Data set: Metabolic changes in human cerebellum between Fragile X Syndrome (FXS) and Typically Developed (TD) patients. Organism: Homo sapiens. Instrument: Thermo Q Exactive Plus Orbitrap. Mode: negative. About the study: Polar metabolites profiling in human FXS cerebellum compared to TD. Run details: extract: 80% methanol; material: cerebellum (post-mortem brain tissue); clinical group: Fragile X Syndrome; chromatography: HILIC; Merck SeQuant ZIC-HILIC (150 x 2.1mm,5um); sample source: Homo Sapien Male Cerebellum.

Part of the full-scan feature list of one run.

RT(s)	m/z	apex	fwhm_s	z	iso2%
907	94.992	2.0e5	49	-	-
907	91.029	2.0e5	6	-	-
907	171.067	1.6e5	29	-	-
907	150.066	1.6e5	6	-	-
907	98.023	1.6e5	16	-	-
907	157.051	1.6e5	6	-	-
907	159.067	1.5e5	6	-	-
907	133.051	1.4e5	6	-	-
907	162.066	1.3e5	6	-	-
907	107.024	1.3e5	9	-	-
907	130.040	1.3e5	6	-	-
907	186.078	1.3e5	6	-	-
907	124.050	1.2e5	6	-	-
907	118.040	1.2e5	6	-	-
907	147.067	1.0e5	29	-	-
907	160.051	8.9e4	6	-	-
907	202.073	8.5e4	6	-	-
907	172.062	7.4e4	6	-	-
907	146.035	7.2e4	6	-	-
907	201.078	6.6e4	6	-	-
907	173.046	6.6e4	6	-	-
907	164.046	6.4e4	7	-	-
907	138.066	6.2e4	10	-	-
907	150.030	6.1e4	6	-	-
907	133.040	5.4e4	6	-	-
907	210.078	5.3e4	4	-	-
907	146.071	5.0e4	17	-	-
907	74.992	5.0e4	73	-	-
907	138.030	4.9e4	7	-	-
907	228.089	4.7e4	3	-	-
907	139.050	4.6e4	46	-	-
907	135.030	4.4e4	10	-	-
907	160.062	4.3e4	4	-	-
907	108.055	4.2e4	6	-	-
907	123.019	4.0e4	7	-	-
907	174.066	4.0e4	17	-	-
907	212.094	4.0e4	6	-	-
907	243.100	3.9e4	4	-	-
907	213.089	3.7e4	4	-	-
907	193.072	3.6e4	4	-	-
907	110.043	3.5e4	20	-	-
907	230.105	3.4e4	3	-	-
907	203.093	3.3e4	7	-	-
907	161.082	3.3e4	6	-	-
907	191.093	3.2e4	6	-	-
907	242.105	3.0e4	3	-	-
907	240.089	3.0e4	3	-	-
907	226.073	2.8e4	4	-	-
907	154.061	2.4e4	7	-	-
907	241.084	2.4e4	6	-	-
907	183.138	2.2e4	16	-	-
907	143.082	2.1e4	6	-	-
907	244.084	2.1e4	4	-	-
908	220.887	2.1e4	26	-	-
910	114.933	1.9e5	28	-	-
910	116.930	5.7e4	9	-	-
910	166.858	3.0e4	78	-	-
911	72.008	2.6e4	48	-	-
911	151.039	2.3e4	51	-	-
911	164.954	2.3e4	16	-	-
912	182.874	2.0e4	9	-	-
914	131.035	1.7e5	10	-	-
914	175.062	1.3e5	23	-	-
914	216.089	6.4e4	12	-	-
914	183.967	3.2e4	20	-	-
914	192.853	2.0e4	19	-	-
915	91.029	1.4e5	7	-	-
915	134.894	1.4e5	38	-	-
915	108.019	1.1e5	20	-	-
915	119.024	5.3e4	17	-	-
915	191.057	4.9e4	10	-	-
915	112.050	3.0e4	32	-	-
915	110.043	2.5e4	9	-	-
915	98.035	2.3e4	6	-	-
917	99.007	2.7e4	32	-	-
918	178.061	4.4e4	23	-	-
918	96.055	2.5e4	15	-	-
920	94.992	2.0e5	16	-	-
920	111.044	3.1e4	42	-	-
920	183.138	2.4e4	39	-	-
920	96.959	2.3e4	13	-	-
921	98.023	1.4e5	19	-	-
921	206.163	2.9e4	45	-	-
921	220.147	2.7e4	9	-	-
921	182.988	2.5e4	9	-	-
923	137.939	2.0e4	13	-	-
924	99.044	2.2e4	46	-	-
926	131.035	1.3e5	9	-	-
926	150.066	8.0e4	7	-	-
926	134.071	4.6e4	19	-	-
926	169.086	3.5e4	70	-	-
926	200.093	2.7e4	10	-	-
926	203.093	2.3e4	10	-	-
928	126.055	2.5e4	15	-	-
928	152.071	2.1e4	36	-	-
930	150.066	9.8e4	7	-	-
930	93.008	7.7e4	6	-	-
930	166.061	5.4e4	48	-	-
930	193.072	4.6e4	9	-	-
930	232.084	3.5e4	4	-	-
